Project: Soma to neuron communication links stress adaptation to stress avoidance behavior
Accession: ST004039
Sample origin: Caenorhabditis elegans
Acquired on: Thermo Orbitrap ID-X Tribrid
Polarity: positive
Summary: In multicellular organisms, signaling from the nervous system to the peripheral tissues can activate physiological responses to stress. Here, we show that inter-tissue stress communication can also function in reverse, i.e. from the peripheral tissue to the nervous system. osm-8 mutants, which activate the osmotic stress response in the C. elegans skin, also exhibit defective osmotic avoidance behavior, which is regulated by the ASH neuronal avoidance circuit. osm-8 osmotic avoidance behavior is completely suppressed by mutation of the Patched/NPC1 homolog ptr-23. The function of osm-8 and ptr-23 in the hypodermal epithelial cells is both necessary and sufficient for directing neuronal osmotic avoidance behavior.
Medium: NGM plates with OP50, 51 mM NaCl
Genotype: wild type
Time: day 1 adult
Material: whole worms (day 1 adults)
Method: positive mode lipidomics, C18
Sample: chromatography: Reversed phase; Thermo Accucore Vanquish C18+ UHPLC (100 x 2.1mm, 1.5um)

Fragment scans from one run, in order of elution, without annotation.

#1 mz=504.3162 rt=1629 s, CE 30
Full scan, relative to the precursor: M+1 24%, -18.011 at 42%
m/z (Th)	88.112	101.061	123.080	191.802
rel_int	100.0	34.2	38.8	39.6

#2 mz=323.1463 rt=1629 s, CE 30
m/z (Th)	55.351	67.488	106.771	121.665	149.472	220.924	323.144
rel_int	61.1	65.4	63.8	62.1	66.3	64.7	100.0

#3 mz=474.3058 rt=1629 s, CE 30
m/z (Th)	59.060	88.112	171.192	237.929	332.398	451.185
rel_int	61.5	100.0	58.0	71.5	52.1	59.9

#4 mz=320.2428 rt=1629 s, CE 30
m/z (Th)	53.672	113.060	138.641	156.491
rel_int	78.7	100.0	80.0	76.9

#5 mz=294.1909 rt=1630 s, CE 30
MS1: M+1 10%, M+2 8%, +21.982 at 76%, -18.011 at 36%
m/z (Th)	65.148	106.689	280.833
rel_int	84.6	89.3	100.0

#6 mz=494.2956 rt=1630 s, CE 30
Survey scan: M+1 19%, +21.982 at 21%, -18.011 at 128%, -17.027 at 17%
m/z (Th)	99.043	161.039	232.050	398.211
rel_int	87.9	99.4	78.9	100.0

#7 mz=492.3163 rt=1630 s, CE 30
m/z (Th)	59.061	85.230	91.689	127.679	140.703	158.481	276.751	337.512
rel_int	100.0	55.3	55.8	62.5	60.5	64.6	50.5	57.6

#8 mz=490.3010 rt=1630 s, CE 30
m/z (Th)	53.012	57.904	59.060	84.996	88.112	99.044	100.031	244.847	353.981	488.187
rel_int	53.9	40.0	51.2	44.9	100.0	52.4	44.1	44.4	47.0	43.1

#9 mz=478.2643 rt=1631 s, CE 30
m/z (Th)	53.926	97.065	97.891	99.044	115.075	176.893	413.707	432.219
rel_int	55.8	100.0	55.4	90.5	80.8	55.7	60.9	55.9

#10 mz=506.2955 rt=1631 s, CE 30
m/z (Th)	74.096	88.112	97.064	476.064	492.531
rel_int	38.9	100.0	48.0	40.7	39.3

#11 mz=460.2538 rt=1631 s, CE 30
m/z (Th)	88.112	102.127	119.086	273.780	316.740
rel_int	80.9	100.0	79.9	68.8	77.6

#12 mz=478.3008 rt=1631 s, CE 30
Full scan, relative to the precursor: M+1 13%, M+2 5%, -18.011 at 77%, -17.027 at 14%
m/z (Th)	88.112	97.065	99.044	102.083
rel_int	100.0	80.1	87.0	66.7

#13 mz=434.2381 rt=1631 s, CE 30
m/z (Th)	88.112	97.065	111.079	123.080	138.096	154.829	170.859
rel_int	100.0	66.0	55.2	60.7	57.2	55.6	55.3

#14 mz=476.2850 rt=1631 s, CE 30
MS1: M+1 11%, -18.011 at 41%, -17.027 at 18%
m/z (Th)	88.112	111.080	123.082	169.086	264.274	341.846
rel_int	93.5	96.1	100.0	92.6	71.3	77.2

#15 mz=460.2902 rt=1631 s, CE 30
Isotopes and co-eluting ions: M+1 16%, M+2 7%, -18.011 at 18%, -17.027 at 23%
m/z (Th)	75.939	88.112	97.064	103.139	119.085	209.142	409.030
rel_int	36.2	100.0	37.7	37.8	60.8	36.6	33.9

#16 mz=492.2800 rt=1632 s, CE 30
m/z (Th)	59.060	64.907	87.107	167.146	275.181	465.484
rel_int	100.0	53.8	64.0	49.4	69.1	59.0

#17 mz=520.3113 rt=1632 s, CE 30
m/z (Th)	81.113	88.112	123.080	165.980
rel_int	50.4	100.0	60.2	44.0

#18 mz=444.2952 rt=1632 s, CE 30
m/z (Th)	58.086	88.112	146.817	167.035	379.012
rel_int	41.5	100.0	40.1	33.6	34.7

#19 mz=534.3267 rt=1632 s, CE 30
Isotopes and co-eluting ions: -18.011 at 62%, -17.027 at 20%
m/z (Th)	59.294	67.298	68.614	89.878	89.962	117.811	121.220	162.553	171.450	299.981	308.610
rel_int	95.4	79.5	93.7	84.0	93.1	98.0	100.0	85.5	86.6	84.8	99.7

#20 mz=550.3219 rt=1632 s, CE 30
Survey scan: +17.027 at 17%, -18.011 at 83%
m/z (Th)	66.786	81.587	89.569	99.905	368.039
rel_int	94.0	93.2	85.0	93.2	100.0

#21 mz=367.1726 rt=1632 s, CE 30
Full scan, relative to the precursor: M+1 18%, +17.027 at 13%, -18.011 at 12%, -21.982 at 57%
m/z (Th)	53.900	56.492	59.372	63.122	65.675	67.568	157.791	367.170
rel_int	84.6	78.1	88.3	83.3	94.0	83.0	89.2	100.0

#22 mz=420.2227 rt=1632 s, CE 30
m/z (Th)	97.064	98.048	164.009	266.317
rel_int	98.2	92.9	100.0	87.6

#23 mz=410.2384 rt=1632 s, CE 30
m/z (Th)	76.141	97.065	140.872
rel_int	99.2	95.8	100.0

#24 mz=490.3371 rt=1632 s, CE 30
m/z (Th)	59.060	88.112	97.064	99.044
rel_int	41.0	100.0	37.8	32.4

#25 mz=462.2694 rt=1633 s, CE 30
m/z (Th)	88.112	102.128	148.500
rel_int	100.0	68.7	33.5

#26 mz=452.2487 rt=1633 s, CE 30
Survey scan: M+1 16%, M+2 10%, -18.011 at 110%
m/z (Th)	51.125	51.525	63.458	66.688	79.774	119.723	200.200	252.176
rel_int	83.8	79.7	79.9	92.3	97.3	95.1	86.9	100.0

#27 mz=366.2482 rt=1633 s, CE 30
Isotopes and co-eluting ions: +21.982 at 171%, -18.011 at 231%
m/z (Th)	55.011	75.037	82.786	86.130	95.896	140.694	157.304	173.617	180.323
rel_int	93.7	100.0	82.5	83.7	95.5	83.7	87.0	81.0	85.6

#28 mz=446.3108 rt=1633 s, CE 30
m/z (Th)	59.060	88.112	99.043	102.128	215.860
rel_int	28.7	100.0	41.1	29.6	28.9

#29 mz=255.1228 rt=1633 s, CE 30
m/z (Th)	108.922	109.946	113.059	122.977
rel_int	72.9	73.3	100.0	77.8

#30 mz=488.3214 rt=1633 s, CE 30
m/z (Th)	52.863	58.123	62.364	77.159	81.475	85.141	88.112	102.128	123.080	139.277	150.283	150.425	302.662
rel_int	38.4	39.8	34.4	42.6	39.1	35.5	100.0	42.5	41.0	40.8	36.7	33.7	34.2

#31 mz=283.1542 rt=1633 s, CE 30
m/z (Th)	53.302	66.486	79.809	104.992	182.435
rel_int	50.3	50.6	50.6	100.0	54.9

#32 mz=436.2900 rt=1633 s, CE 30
m/z (Th)	50.851	99.044	115.577	132.341	174.927	180.649
rel_int	75.1	100.0	69.2	68.2	77.1	71.7

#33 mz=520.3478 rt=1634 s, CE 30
m/z (Th)	81.769	88.112	88.652	93.580	155.544	222.501	486.189
rel_int	32.4	100.0	36.1	37.9	33.1	32.3	36.6

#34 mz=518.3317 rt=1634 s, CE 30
m/z (Th)	59.060	88.112	332.091	508.290
rel_int	86.3	100.0	92.3	83.6

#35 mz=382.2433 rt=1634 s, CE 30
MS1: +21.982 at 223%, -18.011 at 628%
m/z (Th)	51.252	60.733	61.688	87.190	106.141	118.006	123.169	174.642
rel_int	83.8	100.0	91.8	88.8	92.9	76.6	88.6	80.2

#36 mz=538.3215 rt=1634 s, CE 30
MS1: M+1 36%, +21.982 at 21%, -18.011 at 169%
m/z (Th)	74.695	136.233	178.948	264.778
rel_int	74.8	82.1	79.5	100.0

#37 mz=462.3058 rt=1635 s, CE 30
m/z (Th)	59.060	87.866	88.112	97.065	102.128
rel_int	47.1	34.7	100.0	42.1	51.6

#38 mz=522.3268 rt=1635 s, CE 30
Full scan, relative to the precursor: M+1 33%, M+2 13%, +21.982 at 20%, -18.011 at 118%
m/z (Th)	59.008	79.088	97.065	99.044
rel_int	76.4	83.1	100.0	93.1

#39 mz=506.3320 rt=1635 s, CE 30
m/z (Th)	59.060	88.112	123.080	392.711
rel_int	59.9	100.0	79.2	51.9

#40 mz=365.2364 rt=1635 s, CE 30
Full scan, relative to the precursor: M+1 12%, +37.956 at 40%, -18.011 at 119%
m/z (Th)	59.060	63.573	64.248	108.158	137.481	294.794
rel_int	100.0	67.0	81.6	78.0	79.3	76.5

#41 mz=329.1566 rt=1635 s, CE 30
m/z (Th)	62.553	74.037	109.433	234.749
rel_int	87.8	100.0	87.1	80.8

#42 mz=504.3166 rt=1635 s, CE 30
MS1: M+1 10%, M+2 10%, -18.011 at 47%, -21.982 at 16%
m/z (Th)	58.548	79.245	88.112
rel_int	55.8	53.0	100.0

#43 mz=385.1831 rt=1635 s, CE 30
m/z (Th)	59.060	78.948	109.065	109.103	123.042	176.117	255.122
rel_int	79.3	81.4	100.0	78.5	91.5	61.8	69.0

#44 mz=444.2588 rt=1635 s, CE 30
m/z (Th)	53.193	67.415	70.106	70.829	78.000	88.112	92.975	96.794	191.739
rel_int	47.9	42.5	40.3	35.9	44.3	100.0	39.8	40.1	44.8

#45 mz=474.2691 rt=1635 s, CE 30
m/z (Th)	88.112	104.023	123.081	191.185
rel_int	100.0	37.6	67.7	40.6

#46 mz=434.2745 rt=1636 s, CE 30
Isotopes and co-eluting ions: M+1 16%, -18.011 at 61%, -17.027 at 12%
m/z (Th)	74.096	88.112	97.065	99.044	286.687
rel_int	88.0	100.0	43.2	39.9	34.7

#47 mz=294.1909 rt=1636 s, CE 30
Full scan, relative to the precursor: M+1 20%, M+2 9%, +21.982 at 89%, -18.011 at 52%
m/z (Th)	58.828	92.629	188.651	259.210
rel_int	77.2	100.0	91.2	83.3

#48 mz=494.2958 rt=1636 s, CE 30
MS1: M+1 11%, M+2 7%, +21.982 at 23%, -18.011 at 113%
m/z (Th)	71.580	75.479	314.316
rel_int	86.5	100.0	84.0

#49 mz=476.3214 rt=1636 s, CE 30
m/z (Th)	54.757	57.644	59.060	68.166	97.065	113.059
rel_int	86.7	82.1	85.9	81.2	100.0	86.0

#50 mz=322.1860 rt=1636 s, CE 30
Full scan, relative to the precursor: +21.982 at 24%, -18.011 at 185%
m/z (Th)	98.581	113.060	121.587
rel_int	75.0	100.0	85.9

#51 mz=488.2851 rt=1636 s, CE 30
m/z (Th)	59.060	60.707	81.562	84.344	88.112	97.065	110.199
rel_int	32.0	25.5	22.8	25.8	100.0	26.3	23.3
